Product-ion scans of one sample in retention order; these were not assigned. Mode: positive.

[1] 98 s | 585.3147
strong (>30%): 585.318
medium (5-30%): 568.291 567.303 468.208 467.207 439.212 425.198 385.203 368.176

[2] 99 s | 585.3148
strong (>30%): 585.317
medium (5-30%): 568.295 567.308 485.211 468.210 467.208 439.211 425.199 385.202 368.174

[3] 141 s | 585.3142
strong (>30%): 585.316
medium (5-30%): 567.303 550.277 467.207 439.209 425.195 385.203 368.176 285.102

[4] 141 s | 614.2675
strong (>30%): 614.270
medium (5-30%): 612.271 596.261 497.159 496.159 468.169 454.150 414.154 412.167 337.136 254.071 253.059 241.066

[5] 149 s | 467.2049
strong (>30%): 467.207
medium (5-30%): 450.199 449.197 324.112 285.103 241.113
weak (<5%): 451.203 410.183 407.185 392.177 368.175 367.106 351.148 325.115 300.115 283.104 282.104 267.092 257.108 255.091 242.115 239.096 212.092 186.070 184.094

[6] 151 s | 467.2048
strong (>30%): 467.207
medium (5-30%): 450.198 449.197 324.113 241.113
weak (<5%): 451.199 411.190 410.184 407.186 392.173 368.177 325.117 300.112 286.104 285.103 282.103 267.090 257.107 254.110 242.116 239.097 224.087 211.067 210.071 184.092

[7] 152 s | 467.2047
strong (>30%): 467.207
medium (5-30%): 450.198 449.196 324.112
weak (<5%): 451.198 411.185 410.185 407.184 392.174 389.176 368.175 325.114 285.102 282.102 267.089 257.108 254.109 242.116 241.113 239.097 224.088 211.066

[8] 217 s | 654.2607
strong (>30%): 654.265
medium (5-30%): 652.268 637.240 636.255 554.251 554.166 537.223 471.175 424.155 378.150
weak (<5%): 422.133

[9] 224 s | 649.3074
strong (>30%): 649.308
medium (5-30%): 647.294

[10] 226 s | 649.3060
strong (>30%): 649.308
medium (5-30%): 647.294
weak (<5%): 647.231 507.199

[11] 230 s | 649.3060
strong (>30%): 649.309
medium (5-30%): 647.291
weak (<5%): 647.226 507.201

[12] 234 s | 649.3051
strong (>30%): 649.309 647.294
medium (5-30%): 647.232

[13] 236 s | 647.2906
strong (>30%): 647.294
weak (<5%): 647.233

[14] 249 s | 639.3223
strong (>30%): 497.261 496.759
medium (5-30%): 639.325 612.309 555.287 497.762 411.724 258.143
weak (<5%): 575.127 553.805 498.264 496.837 438.231 412.225 381.212 371.191 286.139

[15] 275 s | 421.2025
strong (>30%): 421.205
medium (5-30%): 404.202 403.195 378.192 377.191 349.158 348.152 305.111 239.100 223.105 207.111 196.095
weak (<5%): 406.190 205.096 181.059

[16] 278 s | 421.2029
strong (>30%): 421.204
medium (5-30%): 406.194 403.193 377.190 305.109 239.102 223.107 196.095
weak (<5%): 404.197 360.192 349.160 348.153 261.119 240.103 222.099 210.099 207.111 205.094 181.061 177.078

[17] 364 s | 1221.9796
strong (>30%): 1221.987
medium (5-30%): 219.084

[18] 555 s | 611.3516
strong (>30%): 317.173 299.162
medium (5-30%): 318.175 300.166 261.112

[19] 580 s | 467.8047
strong (>30%): 467.807 453.808
medium (5-30%): 465.233 459.794 459.294 458.801 454.811 454.309 411.767 397.767 261.160 233.166 199.182 157.136
weak (<5%): 466.234 460.297 448.289 445.795 445.293 411.266 397.270 389.253 388.753 377.253 374.242 301.229 298.211 262.163 185.129 151.085

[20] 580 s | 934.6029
strong (>30%): 934.608
weak (<5%): 934.967 934.715

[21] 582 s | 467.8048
strong (>30%): 467.806
medium (5-30%): 465.230 459.297 458.799 454.812 454.311 453.809 448.289 445.295 411.265 397.266 261.159 233.166 199.182
weak (<5%): 459.796 455.310 449.286 446.286 445.803 418.292 411.768 410.772 397.767 298.211 234.167 227.176 185.130 157.137 151.087

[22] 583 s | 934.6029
strong (>30%): 934.608
weak (<5%): 200.951

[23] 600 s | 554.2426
strong (>30%): 554.244
medium (5-30%): 537.238 536.233 484.250
weak (<5%): 502.256 246.145

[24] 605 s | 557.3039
strong (>30%): 555.246 554.246 440.245 431.238 421.732 246.148 232.133 164.094 146.084
medium (5-30%): 512.313 439.743 430.740 422.234 413.226 412.727 375.263 339.693 334.688 330.691 318.687 317.683 313.145 307.155 305.184 289.143 247.151 221.119 195.117 189.094 185.099 177.092 173.135 169.090 165.053 159.120 155.087

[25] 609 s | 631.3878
strong (>30%): 631.392 531.376
medium (5-30%): 561.265 560.262 532.379
weak (<5%): 533.378

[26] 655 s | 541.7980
strong (>30%): 541.800
medium (5-30%): 538.792
weak (<5%): 539.792 539.294 539.247 538.250 529.786 519.792 200.952

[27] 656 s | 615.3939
strong (>30%): 615.396 544.266 515.380
medium (5-30%): 546.262 545.268 517.385 516.385

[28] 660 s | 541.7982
strong (>30%): 541.800
weak (<5%): 539.297 538.791 538.252

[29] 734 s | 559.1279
strong (>30%): 559.131
medium (5-30%): 554.872 359.063 357.066 356.069 355.069 281.050 268.998 267.000 224.066 223.064 207.033
weak (<5%): 209.030

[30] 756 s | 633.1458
strong (>30%): 633.149
medium (5-30%): 358.068 357.066 356.072 355.069 282.051 281.051 267.999 267.000 223.064 209.033
weak (<5%): 343.017 342.020 341.019 283.050 268.996 226.951 224.067 207.035

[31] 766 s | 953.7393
strong (>30%): 953.745
medium (5-30%): 200.953 166.810 158.965
weak (<5%): 951.872 669.440 298.300 297.301

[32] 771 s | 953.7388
strong (>30%): 953.744
medium (5-30%): 529.428 411.188 226.952
weak (<5%): 445.336 437.182 311.314 301.210 297.296

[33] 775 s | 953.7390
strong (>30%): 953.744
weak (<5%): 547.168 529.427 297.299 226.951 200.954 193.054 179.002

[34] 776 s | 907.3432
strong (>30%): 907.349
weak (<5%): 515.195 200.953 158.966

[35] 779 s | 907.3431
strong (>30%): 907.349
weak (<5%): 200.953

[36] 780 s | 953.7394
strong (>30%): 953.744
medium (5-30%): 297.296
weak (<5%): 531.434 530.435 529.427 446.339 277.145 226.951 200.953 179.004

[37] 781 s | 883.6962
strong (>30%): 883.703 881.701
medium (5-30%): 881.615 200.953
weak (<5%): 404.913

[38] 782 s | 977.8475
strong (>30%): 977.853
medium (5-30%): 226.953
weak (<5%): 939.856 938.859 937.858 908.347 200.956 158.968

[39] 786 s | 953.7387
strong (>30%): 953.745
weak (<5%): 950.824 445.331 297.298 226.951 158.967

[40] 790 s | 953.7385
strong (>30%): 953.743
weak (<5%): 951.560 950.826 699.618 697.613 530.432 529.427 446.335 445.331 432.286 431.283 371.312 311.314 298.299 297.296 237.080 226.952 200.953 193.052 179.002 158.967

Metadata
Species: Streptomyces
Instrument: Bruker maXis ESI Quadrupole TOF
Study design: Extracts of many Streptomyces strains, mostly insect-associated, were profiled by untargeted LC-MS metabolomics to compare chemical diversity. Each run is a different strain grown on agar, so the design is a strain survey without defined replicate groups.
Sample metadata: extract: methanol, solid phase extraction; medium: YPM agar; material: agar culture extract
